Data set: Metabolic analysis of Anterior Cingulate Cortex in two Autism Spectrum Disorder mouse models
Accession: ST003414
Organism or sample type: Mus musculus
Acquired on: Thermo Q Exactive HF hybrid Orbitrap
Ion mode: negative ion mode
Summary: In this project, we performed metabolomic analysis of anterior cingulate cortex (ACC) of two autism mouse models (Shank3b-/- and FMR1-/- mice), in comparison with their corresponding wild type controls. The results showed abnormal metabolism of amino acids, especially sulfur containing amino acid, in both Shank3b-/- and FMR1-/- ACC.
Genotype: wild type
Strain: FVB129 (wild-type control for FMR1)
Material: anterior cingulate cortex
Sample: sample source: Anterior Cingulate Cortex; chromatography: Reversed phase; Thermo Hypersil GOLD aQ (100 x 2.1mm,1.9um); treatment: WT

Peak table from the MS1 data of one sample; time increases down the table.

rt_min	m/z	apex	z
12.33	1052.0431	2.7e5	-
12.33	931.7086	2.5e5	-
12.33	888.5571	2.4e5	-
12.33	1294.6721	2.2e5	-
12.33	194.0307	2.1e5	-
12.33	935.2044	1.8e5	-
12.33	1206.5440	1.7e5	-
12.33	1294.8219	1.6e5	-
12.33	938.3666	1.5e5	-
12.33	993.3291	3.6e5	-
12.33	1202.2644	2.9e5	-
12.33	931.8748	2.8e5	-
12.33	986.6908	2.8e5	-
12.33	993.2106	2.7e5	-
12.33	1206.4734	2.6e5	-
12.33	801.1738	2.5e5	-
12.33	841.1331	2.5e5	-
12.33	1055.2255	2.5e5	-
12.33	841.5831	2.5e5	-
12.33	885.8252	2.5e5	-
12.33	993.0928	2.5e5	-
12.33	208.9220	2.2e5	-
12.33	266.0177	2.1e5	-
12.33	885.9308	1.9e5	-
12.33	990.2758	1.9e5	-
12.33	267.0141	1.9e5	-
12.33	932.0415	1.9e5	-
12.33	990.2170	1.8e5	-
12.33	1050.8573	1.8e5	-
12.33	279.1278	1.8e5	-
12.33	310.0250	1.8e5	-
12.33	843.9288	1.8e5	-
12.33	1206.1828	1.7e5	-
12.33	1129.6349	1.6e5	-
12.33	986.4562	1.5e5	-
12.33	152.0196	1.5e5	-
12.33	1121.8441	1.5e5	-
12.33	935.8138	1.3e5	-
12.33	838.6392	1.3e5	-
12.33	891.6586	1.3e5	-
12.33	1050.7937	1.1e5	-
12.33	193.0308	1.0e5	-
12.34	885.6666	6.6e5	-
12.34	885.5606	4.0e5	-
12.34	934.7593	3.9e5	-
12.34	1055.4132	3.3e5	-
12.34	990.1000	3.2e5	-
12.34	989.7442	3.2e5	1
12.34	882.5646	3.1e5	-
12.34	885.4564	2.8e5	-
12.34	993.5067	2.8e5	-
12.34	1055.4746	2.6e5	-
12.34	1051.6042	2.5e5	2
12.34	934.7033	2.5e5	3
12.34	935.1495	2.4e5	-
12.34	801.0309	2.3e5	3
12.34	1202.1917	2.3e5	-
12.34	938.3095	2.3e5	-
12.34	1118.3168	2.2e5	-
12.34	801.2217	2.1e5	-
12.34	841.1821	2.1e5	-
12.34	888.3992	2.0e5	-
12.34	376.2171	2.0e5	-
12.34	247.0593	2.0e5	-
12.34	379.2165	2.0e5	-
12.34	838.5365	2.0e5	-
12.34	1126.0421	2.0e5	-
12.34	801.1254	1.9e5	-
12.34	1054.2905	1.8e5	-
12.34	937.0870	1.8e5	-
12.34	1202.4760	1.8e5	-
12.34	888.3463	1.7e5	-
12.34	188.0403	1.7e5	-
12.34	996.7377	1.7e5	-
12.34	885.9799	1.5e5	-
12.34	801.0777	1.4e5	-
12.34	1122.5100	1.4e5	-
12.34	933.9252	1.3e5	-
12.35	113.9266	1.1e6	-
12.35	216.0390	7.8e5	-
12.35	1051.7282	3.7e5	-
12.35	882.6183	3.4e5	-
12.35	1051.7918	3.4e5	-
12.35	1051.9804	3.2e5	-
12.35	421.1187	3.1e5	1
12.35	986.6324	2.9e5	-
12.35	1202.3349	2.6e5	-
12.35	935.0925	2.6e5	-
12.35	133.9241	2.4e5	-
12.35	882.5123	2.4e5	-
12.35	841.4319	2.3e5	-
12.35	246.0629	2.2e5	-
12.35	888.5048	2.2e5	-
12.35	1202.4048	2.1e5	-
12.35	1206.3989	2.1e5	-
12.35	1055.5993	2.1e5	-
12.35	1118.2485	2.1e5	-
12.35	803.8376	2.1e5	-
12.35	1051.6678	2.1e5	-
12.35	195.0268	2.0e5	-
